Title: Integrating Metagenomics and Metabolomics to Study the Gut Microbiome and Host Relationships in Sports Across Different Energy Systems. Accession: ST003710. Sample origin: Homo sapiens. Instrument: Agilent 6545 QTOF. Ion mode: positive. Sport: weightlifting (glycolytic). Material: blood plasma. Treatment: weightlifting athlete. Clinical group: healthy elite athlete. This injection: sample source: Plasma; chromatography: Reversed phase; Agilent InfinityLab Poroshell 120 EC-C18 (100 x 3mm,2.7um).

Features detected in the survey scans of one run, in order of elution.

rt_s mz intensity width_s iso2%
896 800.672 2.2e3 52 -
896 720.552 2.0e3 16 -
896 885.501 1.9e3 45 -
896 74.938 1.7e3 20 -
896 121.040 1.5e3 13 -
896 880.528 1.5e3 12 -
896 791.629 1.4e3 11 -
896 804.674 1.3e3 10 -
896 149.036 1.2e3 8 -
896 815.577 1.2e3 12 -
897 467.375 4.5e3 7 -
897 775.570 3.8e3 47 -
897 805.616 3.7e3 10 -
897 736.570 1.8e3 12 -
897 779.595 1.6e3 10 -
897 431.352 1.5e3 18 -
897 563.419 1.5e3 7 -
897 899.500 1.4e3 11 -
898 305.248 6.4e3 4 -
898 886.506 2.2e3 70 -
898 872.550 2.2e3 32 -
898 513.356 2.0e3 25 -
898 920.455 2.0e3 21 -
898 865.518 1.7e3 10 -
898 775.625 1.3e3 9 -
899 473.363 2.8e3 24 -
899 402.359 2.4e3 99 -
899 909.511 2.2e3 44 -
899 889.528 2.2e3 107 -
899 932.503 2.0e3 56 -
899 802.580 1.4e3 6 -
900 907.497 2.6e3 59 -
900 865.527 1.6e3 12 -
900 383.205 1.5e3 55 -
901 930.493 3.8e3 78 -
901 773.658 2.3e3 9 -
901 890.513 1.5e3 9 -
901 825.613 1.3e3 7 -
902 774.565 6.0e3 48 -
902 767.536 2.8e3 8 -
902 270.279 2.6e3 9 -
902 800.582 1.9e3 14 -
902 552.427 1.9e3 5 -
902 557.381 1.8e3 23 -
902 779.603 1.6e3 30 -
902 840.491 1.4e3 7 -
902 520.436 1.4e3 25 -
903 363.312 3.6e3 5 -
903 645.497 3.4e3 6 -
903 501.394 2.6e3 12 -
903 672.529 2.5e3 11 -
903 828.609 2.1e3 22 -
903 766.655 1.3e3 7 -
903 512.416 1.3e3 10 -
904 561.414 4.6e3 11 -
904 441.299 4.0e3 9 -
904 475.340 3.6e3 5 -
904 541.388 3.6e3 6 -
904 531.368 3.2e3 6 -
904 277.217 2.0e3 48 -
904 700.528 1.8e3 5 -
904 425.364 1.7e3 50 -
904 762.669 1.4e3 8 -
905 123.117 8.2e3 5 -
905 71.086 7.6e3 5 -
905 97.101 7.6e3 5 -
905 81.070 7.4e3 4 -
905 489.356 6.6e3 8 -
905 83.086 6.6e3 5 -
905 406.330 6.5e3 7 110
905 221.227 5.7e3 6 -
905 137.132 5.7e3 5 -
905 85.102 5.5e3 5 -
905 491.372 5.3e3 9 -
905 519.405 5.1e3 11 -
905 69.070 4.8e3 8 -
905 433.210 4.4e3 4 -
905 487.340 4.2e3 9 -
905 493.388 4.1e3 8 -
905 690.535 3.8e3 4 -
905 517.389 3.3e3 12 -
905 461.325 3.0e3 9 -
905 151.149 2.9e3 4 -
905 507.273 2.9e3 7 -
905 67.055 2.5e3 10 -
905 165.164 2.5e3 4 -
905 477.394 1.9e3 8 -
905 503.377 1.5e3 28 -
905 230.248 1.4e3 18 -
906 507.367 6.8e3 5 -
906 533.382 5.4e3 5 -
906 515.372 5.1e3 6 -
906 111.117 4.3e3 8 -
906 467.374 4.0e3 12 -
906 337.311 3.3e3 7 -
906 578.419 3.1e3 7 -
906 475.379 2.8e3 11 -
906 319.299 2.6e3 15 -
906 477.356 2.5e3 8 -
906 545.390 2.3e3 4 -
906 591.459 2.1e3 6 -
906 633.470 2.1e3 19 -
906 404.315 2.1e3 5 -
906 579.423 2.0e3 10 -
906 485.356 1.6e3 7 -
906 597.513 1.6e3 22 -
906 593.477 1.6e3 7 -
907 354.337 6.4e3 5 -
907 704.524 5.8e3 28 -
907 552.484 3.6e3 17 -
907 628.501 3.4e3 14 -
907 415.321 2.6e3 4 -
907 543.402 2.4e3 12 -
907 419.350 2.1e3 10 -
907 579.498 1.9e3 16 -
907 504.414 1.5e3 5 -
908 263.237 6.6e3 5 -
908 449.363 5.5e3 8 -
908 814.572 4.6e3 8 -
908 563.428 3.6e3 10 -
908 619.491 3.2e3 12 -
908 635.485 3.1e3 11 -
908 523.435 2.7e3 9 -
908 719.576 2.3e3 44 -
908 299.258 2.2e3 5 -
908 147.118 1.9e3 5 -
908 799.602 1.8e3 9 -
908 837.672 1.6e3 20 -
908 577.483 1.5e3 15 -
908 853.557 1.5e3 4 -
909 820.527 8.7e3 16 -
909 764.559 8.4e3 9 -
909 846.540 5.9e3 20 -
909 802.537 4.7e3 18 -
909 337.201 4.3e3 4 -
909 823.539 4.3e3 10 -
909 753.585 3.7e3 15 -
909 799.543 3.6e3 21 -
909 776.522 2.9e3 33 -
909 816.633 2.7e3 51 -
909 575.467 2.7e3 13 -
909 764.597 2.5e3 52 -
909 776.572 2.5e3 75 -
909 850.570 2.3e3 71 -
909 859.597 2.1e3 27 -
909 826.562 2.1e3 24 -
909 541.450 2.0e3 17 -
909 431.353 2.0e3 19 -
909 748.612 2.0e3 18 -
909 664.459 1.9e3 41 -
909 823.602 1.8e3 36 -
909 800.577 1.8e3 47 -
909 855.581 1.7e3 9 -
909 468.383 1.6e3 13 -
909 59.930 1.5e3 22 -
909 451.377 1.4e3 9 -
910 463.340 7.1e3 11 -
910 537.413 6.3e3 5 -
910 766.534 4.7e3 23 -
910 770.513 4.5e3 20 -
910 821.615 3.8e3 12 -
910 133.086 3.7e3 56 -
910 147.081 2.8e3 9 -
910 77.039 2.3e3 13 -
910 433.368 1.9e3 11 -
910 748.582 1.7e3 6 -
910 293.175 1.7e3 8 -
910 465.357 1.7e3 9 -
911 508.458 4.4e3 12 -
911 347.280 3.9e3 4 -
911 705.526 3.2e3 29 -
911 420.319 1.8e3 49 -
911 355.340 1.7e3 8 -
911 98.972 1.4e3 18 -
912 540.445 3.7e3 14 -
912 932.506 2.0e3 6 -
912 149.036 1.7e3 19 -
912 141.114 1.6e3 8 -
912 830.685 1.4e3 6 -
912 946.471 1.3e3 9 -
913 716.557 4.5e3 23 -
913 778.572 2.4e3 15 -
913 872.556 2.1e3 49 -
913 800.637 1.7e3 10 -
913 171.138 1.6e3 4 -
913 163.149 1.4e3 7 -
913 887.512 1.2e3 7 -
914 84.946 1.5e3 8 -
914 762.673 1.4e3 6 -
915 774.587 6.0e3 13 -
915 129.018 3.5e3 5 -
915 700.524 2.0e3 18 -
915 801.683 1.9e3 24 -
915 865.489 1.9e3 13 -
915 393.321 1.6e3 22 -
915 616.463 1.4e3 10 -
915 87.936 1.4e3 7 -
916 835.661 5.0e3 6 -
916 735.570 4.5e3 168 -
916 452.395 3.1e3 13 -
